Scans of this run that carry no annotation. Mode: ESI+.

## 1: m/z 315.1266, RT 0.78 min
over 25% | 149.059
up to 25% | 101.850	105.033	148.956	149.003	149.168	150.036	150.064	266.885	275.137	298.269	306.166

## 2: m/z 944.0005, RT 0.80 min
over 25% | 943.989
up to 25% | 313.169	321.208	410.810	454.938	476.826	477.119	485.105	545.947	566.954	663.330	677.375	702.882	758.811	771.996	829.985	835.122	846.963	895.062	909.620	919.930	921.980

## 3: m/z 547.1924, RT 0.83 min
over 25% | 337.103	338.108
up to 25% | 233.029	233.076	234.056

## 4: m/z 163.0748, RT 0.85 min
over 25% | 105.033	163.071
up to 25% | 105.127

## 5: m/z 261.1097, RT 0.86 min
over 25% | 261.107
up to 25% | 123.052	125.131	149.059	167.064	167.101	179.010	193.081	201.086	209.159	216.023	237.046	243.165	247.086	259.123

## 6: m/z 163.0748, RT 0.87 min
over 25% | 105.033	163.078
up to 25% | 106.041

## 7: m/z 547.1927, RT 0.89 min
over 25% | 337.101
up to 25% | 233.079	234.089	337.024	338.050	338.106	339.074	339.099

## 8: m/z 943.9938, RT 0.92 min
over 25% | 944.005
up to 25% | 283.028	337.105	343.195	480.465	485.152	496.651	543.926	550.082	586.148	604.676	631.365	663.362	665.195	680.975	692.025	903.945

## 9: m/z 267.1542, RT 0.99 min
over 25% | 267.151
up to 25% | 98.103	108.078	156.107	202.988	231.069	243.049	245.040	261.090

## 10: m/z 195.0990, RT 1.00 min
over 25% | 195.099
up to 25% | 78.871	111.003	136.075	179.092	189.047

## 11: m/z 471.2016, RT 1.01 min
over 25% | 233.074	261.111
up to 25% | 188.913	234.065	259.734	260.104	260.275	261.226	262.106	263.075	331.210	381.118	455.089	469.317

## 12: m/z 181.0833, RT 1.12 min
over 25% | 159.958	181.081
up to 25% | 123.034	155.134	175.020	178.114

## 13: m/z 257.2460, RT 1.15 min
over 25% | 163.074	239.132	257.245
up to 25% | 89.060	105.035	113.059	150.067	168.105	211.052	235.047	247.087

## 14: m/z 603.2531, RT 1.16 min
over 25% | 261.105	365.069	365.141
up to 25% | 233.087	243.108	261.017	262.110	285.053	289.074	337.068	337.116	337.151	339.198	340.210	355.203	366.122	366.162	403.078	408.971	435.146	446.088	583.244

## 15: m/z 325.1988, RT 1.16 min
over 25% | 105.039	149.116	160.989	204.191	211.075	215.025	251.146	264.060	285.905	303.036	323.094	323.114
up to 25% | 265.262	296.107

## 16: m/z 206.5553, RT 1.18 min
over 25% | 105.031
up to 25% | 197.012

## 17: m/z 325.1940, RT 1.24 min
over 25% | 153.126	178.964	214.980	215.012	227.112	271.265	283.255	285.064	286.049	313.172
up to 25% | 173.966	318.203

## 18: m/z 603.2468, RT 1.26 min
over 25% | 261.108	365.138	366.147
up to 25% | 105.036	197.009	229.076	259.101	262.108	269.232	269.992	291.036	317.131	337.090	353.310	358.002	366.110	367.088	367.118	369.154	391.036	527.206	565.189

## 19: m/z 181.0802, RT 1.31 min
over 25% | 181.081
up to 25% | 93.070	105.023	123.076	128.974	151.043	156.982	157.975	170.893	177.940

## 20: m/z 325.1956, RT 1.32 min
over 25% | 109.058	111.119	118.081	129.087	212.002	265.231	265.255	269.121	277.162	279.234	291.169	293.178	301.104	307.262	321.137

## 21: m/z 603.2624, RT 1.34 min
over 25% | 261.108	365.137
up to 25% | 233.028	250.929	261.055	262.119	264.156	289.109	289.146	299.911	321.246	337.036	337.097	339.228	364.979	366.109	366.139	367.172	411.073	417.105	601.456	601.568

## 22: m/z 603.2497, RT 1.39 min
over 25% | 337.101	365.142	366.147
up to 25% | 217.081	233.078	247.083	261.114	262.123	337.070	339.208	347.017	365.065	365.989	366.064	367.147	407.054	409.070	427.208	471.358	601.155	601.459	603.255

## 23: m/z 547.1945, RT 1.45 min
over 25% | 337.103
up to 25% | 233.080	337.018	338.108	339.125

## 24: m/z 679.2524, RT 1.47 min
over 25% | 337.103	365.136	366.139
up to 25% | 338.106	339.108	365.016	367.141

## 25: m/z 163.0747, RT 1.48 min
over 25% | 105.035	135.926	150.969

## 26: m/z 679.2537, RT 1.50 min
over 25% | 337.103	365.131	366.136
up to 25% | 337.030	338.110	365.005	367.136

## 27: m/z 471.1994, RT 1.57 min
over 25% | 261.105
up to 25% | 117.905	227.033	233.079	234.082	248.082	259.090	262.102	277.152	280.291	328.179	337.111

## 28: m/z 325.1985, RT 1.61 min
over 25% | 101.927	125.090	149.059	169.155	217.079	227.205	259.000	266.240	283.252	286.276	299.050	303.145

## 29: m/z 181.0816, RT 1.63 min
over 25% | 97.095	159.967	181.080
up to 25% | 103.074	116.000	141.024	157.978	159.911	160.980

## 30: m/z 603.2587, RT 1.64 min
over 25% | 365.132	366.144
up to 25% | 211.042	261.052	261.101	262.112	263.118	263.239	288.095	289.131	313.088	317.115	335.149	337.074	337.120	339.204	364.977	393.159	408.055	409.061	425.180	586.036

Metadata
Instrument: maXis
Run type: blank
Method: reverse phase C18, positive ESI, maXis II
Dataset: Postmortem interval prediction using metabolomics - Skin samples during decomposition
